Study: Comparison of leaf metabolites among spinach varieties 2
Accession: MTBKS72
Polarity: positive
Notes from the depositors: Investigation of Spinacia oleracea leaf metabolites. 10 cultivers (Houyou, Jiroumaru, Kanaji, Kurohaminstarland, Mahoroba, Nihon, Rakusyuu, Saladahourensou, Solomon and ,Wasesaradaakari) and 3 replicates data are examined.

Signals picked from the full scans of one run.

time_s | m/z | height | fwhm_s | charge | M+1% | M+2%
2178 | 1104.701 | 1.4e4 | 37 | - | - | -
2179 | 921.283 | 3.1e4 | 22 | - | - | -
2179 | 236.185 | 2.3e4 | 19 | - | - | -
2179 | 539.591 | 1.9e4 | 22 | - | - | -
2179 | 249.207 | 1.8e4 | 10 | - | - | -
2179 | 215.843 | 1.7e4 | 25 | - | - | -
2181 | 1105.550 | 3.3e4 | 21 | - | - | -
2181 | 368.524 | 2.4e4 | 18 | - | - | -
2181 | 607.266 | 1.9e4 | 22 | - | - | -
2181 | 359.730 | 1.8e4 | 22 | - | - | -
2181 | 551.854 | 1.3e4 | 29 | - | - | -
2183 | 552.782 | 4.4e4 | 22 | - | - | -
2183 | 394.848 | 4.2e4 | 13 | - | - | -
2183 | 502.531 | 3.3e4 | 13 | - | - | -
2183 | 460.655 | 3.1e4 | 21 | - | - | -
2183 | 1105.533 | 3.0e4 | 15 | - | - | -
2183 | 345.494 | 1.7e4 | 45 | - | - | -
2183 | 826.422 | 1.5e4 | 26 | - | - | -
2183 | 1238.016 | 1.5e4 | 12 | - | - | -
2183 | 179.869 | 1.4e4 | 21 | - | - | -
2183 | 1109.741 | 1.3e4 | 15 | - | - | -
2185 | 539.581 | 1.5e4 | 10 | - | - | -
2187 | 269.804 | 1.9e4 | 32 | - | - | -
2187 | 789.712 | 1.6e4 | 17 | - | - | -
2189 | 840.401 | 2.0e4 | 29 | 1 | 55 | -
2189 | 269.799 | 1.8e4 | 28 | - | - | -
2189 | 781.436 | 1.4e4 | 7 | - | - | -
2193 | 789.679 | 4.1e4 | 20 | - | - | -
2193 | 809.395 | 3.5e4 | 33 | - | - | -
2193 | 691.002 | 2.1e4 | 14 | - | - | -
2193 | 376.033 | 1.5e4 | 52 | - | - | -
2194 | 541.615 | 2.4e4 | 26 | - | - | -
2196 | 368.536 | 3.8e4 | 20 | - | - | -
2196 | 1054.054 | 2.4e4 | 8 | - | - | -
2197 | 345.498 | 2.9e4 | 11 | - | - | -
2197 | 812.416 | 2.7e4 | 90 | - | - | -
2197 | 325.174 | 2.6e4 | 16 | - | - | -
2199 | 345.503 | 2.7e4 | 17 | - | - | -
2199 | 253.090 | 1.8e4 | 10 | - | - | -
2199 | 325.178 | 1.7e4 | 20 | - | - | -
2199 | 253.089 | 1.7e4 | 8 | - | - | -
2201 | 126.543 | 4.3e4 | 10 | - | - | -
2201 | 325.186 | 1.8e4 | 20 | - | - | -
2201 | 127.332 | 1.7e4 | 32 | - | - | -
2201 | 552.827 | 1.3e4 | 9 | - | - | -
2202 | 614.200 | 4.5e4 | 8 | - | - | -
2202 | 460.646 | 3.5e4 | 10 | - | - | -
2202 | 126.544 | 3.2e4 | 10 | - | - | -
2202 | 1148.596 | 3.1e4 | 9 | 2 | 146 | -
2202 | 694.381 | 2.7e4 | 12 | - | - | -
2202 | 327.660 | 2.0e4 | 10 | - | - | -
2202 | 223.546 | 1.7e4 | 39 | - | - | -
2202 | 747.427 | 1.5e4 | 7 | - | - | -
2202 | 253.081 | 1.4e4 | 13 | - | - | -
2204 | 861.358 | 3.1e4 | 13 | - | - | -
2204 | 338.687 | 3.0e4 | 7 | - | - | -
2204 | 715.331 | 1.9e4 | 7 | - | - | -
2204 | 345.506 | 1.6e4 | 24 | - | - | -
2206 | 394.864 | 4.5e4 | 18 | - | - | -
2206 | 1285.644 | 3.8e4 | 14 | 1 | 93 | -
2206 | 502.552 | 3.7e4 | 15 | - | - | -
2206 | 460.672 | 3.5e4 | 10 | - | - | -
2206 | 368.540 | 3.3e4 | 15 | - | - | -
2206 | 327.656 | 1.9e4 | 22 | - | - | -
2209 | 425.234 | 3.7e4 | 18 | - | - | -
2213 | 359.728 | 1.4e4 | 32 | - | - | -
2216 | 541.615 | 2.2e4 | 10 | - | - | -
2216 | 552.836 | 1.7e4 | 26 | - | - | -
2216 | 691.035 | 1.6e4 | 12 | - | - | -
2218 | 269.798 | 1.8e4 | 35 | - | - | -
2218 | 215.841 | 1.6e4 | 88 | - | - | -
2218 | 435.251 | 1.4e4 | 22 | - | - | -
2219 | 215.845 | 1.3e4 | 12 | - | - | -
2221 | 552.812 | 3.8e4 | 29 | - | - | -
2221 | 469.354 | 2.4e4 | 24 | - | - | -
2221 | 609.266 | 2.0e4 | 417 | - | - | -
2223 | 425.251 | 3.1e4 | 17 | - | - | -
2223 | 460.685 | 2.9e4 | 17 | - | - | -
2223 | 359.737 | 2.1e4 | 104 | - | - | -
2223 | 179.868 | 1.4e4 | 34 | - | - | -
2225 | 552.819 | 4.0e4 | 18 | - | - | -
2225 | 394.874 | 3.6e4 | 15 | - | - | -
2225 | 394.870 | 3.6e4 | 15 | - | - | -
2225 | 502.564 | 3.1e4 | 15 | - | - | -
2225 | 236.185 | 2.9e4 | 17 | - | - | -
2225 | 368.549 | 2.3e4 | 20 | - | - | -
2225 | 269.801 | 2.3e4 | 34 | - | - | -
2225 | 359.731 | 2.0e4 | 86 | - | - | -
2225 | 368.544 | 2.0e4 | 24 | - | - | -
2225 | 539.606 | 1.9e4 | 25 | - | - | -
2225 | 345.516 | 1.7e4 | 8 | - | - | -
2225 | 266.233 | 1.5e4 | 12 | - | - | -
2225 | 179.868 | 1.5e4 | 29 | - | - | -
2225 | 621.271 | 1.4e4 | 8 | - | - | -
2226 | 789.724 | 3.6e4 | 26 | - | - | -
2226 | 425.245 | 2.8e4 | 27 | - | - | -
2228 | 1095.560 | 3.0e4 | 9 | 1 | 50 | -
2228 | 325.238 | 2.7e4 | 7 | - | - | -
2228 | 552.826 | 2.4e4 | 10 | - | - | -
2228 | 368.553 | 2.0e4 | 7 | - | - | -
2228 | 460.690 | 1.7e4 | 10 | - | - | -
2228 | 502.572 | 1.6e4 | 22 | - | - | -
2228 | 215.843 | 1.6e4 | 34 | - | - | -
2230 | 1053.554 | 3.0e4 | 10 | 2 | 112 | -
2230 | 253.087 | 3.0e4 | 28 | - | - | -
2230 | 990.600 | 2.2e4 | 7 | - | - | -
2230 | 962.557 | 2.0e4 | 9 | - | - | -
2230 | 1132.737 | 1.7e4 | 31 | - | - | -
2230 | 691.028 | 1.4e4 | 14 | - | - | -
2231 | 1381.971 | 3.1e4 | 53 | - | - | -
2231 | 469.280 | 2.8e4 | 7 | - | - | -
2233 | 1105.572 | 2.9e4 | 17 | - | - | -
2233 | 539.599 | 2.1e4 | 52 | - | - | -
2233 | 269.806 | 1.8e4 | 32 | - | - | -
2238 | 460.667 | 2.4e4 | 19 | - | - | -
2238 | 368.533 | 2.0e4 | 18 | - | - | -
2240 | 552.796 | 3.4e4 | 15 | - | - | -
2240 | 1381.948 | 3.4e4 | 19 | - | - | -
2240 | 394.861 | 3.2e4 | 20 | - | - | -
2240 | 921.317 | 3.0e4 | 30 | - | - | -
2240 | 425.232 | 2.6e4 | 24 | - | - | -
2240 | 502.543 | 2.6e4 | 18 | - | - | -
2242 | 368.537 | 2.1e4 | 33 | - | - | -
2242 | 539.589 | 2.1e4 | 48 | - | - | -
2242 | 179.868 | 1.5e4 | 109 | - | - | -
2243 | 614.212 | 4.2e4 | 17 | - | - | -
2243 | 394.855 | 3.1e4 | 18 | - | - | -
2243 | 179.870 | 1.4e4 | 32 | - | - | -
2245 | 921.304 | 2.6e4 | 15 | - | - | -
2245 | 541.614 | 2.3e4 | 30 | - | - | -
2245 | 345.498 | 1.5e4 | 30 | - | - | -
2247 | 460.678 | 3.0e4 | 35 | - | - | -
2247 | 551.353 | 2.1e4 | 9 | - | - | -
2248 | 425.242 | 3.0e4 | 11 | - | - | -
2250 | 611.287 | 2.2e4 | 78 | - | - | -
2250 | 425.224 | 1.6e4 | 11 | - | - | -
2251 | 394.864 | 3.3e4 | 41 | - | - | -
2251 | 425.236 | 2.9e4 | 24 | - | - | -
2251 | 359.741 | 1.6e4 | 53 | - | - | -
2251 | 615.405 | 1.6e4 | 14 | - | - | -
2253 | 691.023 | 4.4e4 | 8 | - | - | -
2253 | 614.245 | 4.2e4 | 10 | - | - | -
2253 | 552.822 | 3.5e4 | 21 | - | - | -
2253 | 502.565 | 2.9e4 | 6 | - | - | -
2253 | 394.875 | 2.8e4 | 21 | - | - | -
2253 | 368.551 | 1.8e4 | 33 | - | - | -
2254 | 502.550 | 3.2e4 | 41 | - | - | -
2254 | 1105.588 | 3.1e4 | 44 | - | - | -
2254 | 460.669 | 2.8e4 | 46 | - | - | -
2254 | 607.266 | 1.7e4 | 52 | - | - | -
2254 | 541.617 | 1.6e4 | 18 | - | - | -
2254 | 345.505 | 1.5e4 | 24 | - | - | -
2256 | 359.731 | 1.8e4 | 162 | - | - | -
2258 | 179.870 | 1.4e4 | 12 | - | - | -
2260 | 215.844 | 1.8e4 | 13 | - | - | -
2260 | 179.870 | 1.4e4 | 39 | - | - | -
2261 | 552.811 | 3.7e4 | 18 | - | - | -
2261 | 789.723 | 3.6e4 | 15 | - | - | -
2261 | 394.869 | 3.4e4 | 18 | - | - | -
2263 | 368.545 | 2.3e4 | 16 | - | - | -
2263 | 469.354 | 2.2e4 | 43 | - | - | -
2263 | 266.233 | 1.6e4 | 8 | - | - | -
2268 | 460.683 | 2.5e4 | 13 | - | - | -
2271 | 1105.563 | 2.8e4 | 15 | - | - | -
2272 | 690.974 | 3.9e4 | 20 | - | - | -
2272 | 552.782 | 3.3e4 | 17 | - | - | -
2272 | 921.281 | 2.6e4 | 12 | - | - | -
2272 | 460.655 | 2.4e4 | 13 | - | - | -
2272 | 425.211 | 2.0e4 | 14 | - | - | -
2274 | 614.200 | 3.7e4 | 14 | - | - | -
2274 | 394.847 | 2.7e4 | 27 | - | - | -
2274 | 425.219 | 2.4e4 | 15 | - | - | -
2274 | 502.530 | 2.3e4 | 10 | - | - | -
2274 | 179.869 | 1.6e4 | 88 | - | - | -
2276 | 690.990 | 4.4e4 | 23 | - | - | -
2276 | 552.797 | 4.0e4 | 15 | - | - | -
2276 | 394.859 | 3.3e4 | 19 | - | - | -
2276 | 502.544 | 2.6e4 | 32 | - | - | -
2276 | 368.535 | 2.2e4 | 18 | - | - | -
2276 | 253.087 | 1.7e4 | 28 | - | - | -
2276 | 345.499 | 1.4e4 | 23 | - | - | -
2278 | 614.216 | 4.5e4 | 14 | - | - | -
2279 | 394.855 | 2.4e4 | 12 | - | - | -
2279 | 1133.739 | 1.4e4 | 34 | - | - | -
2283 | 359.077 | 2.8e4 | 9 | - | - | -
2285 | 425.232 | 2.7e4 | 10 | - | - | -
2286 | 552.800 | 4.3e4 | 30 | - | - | -
2288 | 394.863 | 3.9e4 | 48 | - | - | -
2288 | 1105.584 | 3.1e4 | 32 | - | - | -
2288 | 425.237 | 3.1e4 | 41 | - | - | -
2288 | 460.673 | 3.0e4 | 14 | - | - | -
2288 | 345.503 | 1.8e4 | 19 | - | - | -
2288 | 325.183 | 1.5e4 | 18 | - | - | -
2288 | 215.845 | 1.4e4 | 32 | - | - | -
2290 | 679.390 | 4.1e4 | 11 | 1 | 48 | -
2290 | 696.417 | 3.0e4 | 11 | 1 | 38 | -
2290 | 394.868 | 2.9e4 | 23 | - | - | -
2292 | 381.036 | 1.8e4 | 126 | - | - | -
2293 | 541.616 | 2.2e4 | 53 | - | - | -
2293 | 583.415 | 2.0e4 | 13 | - | - | -
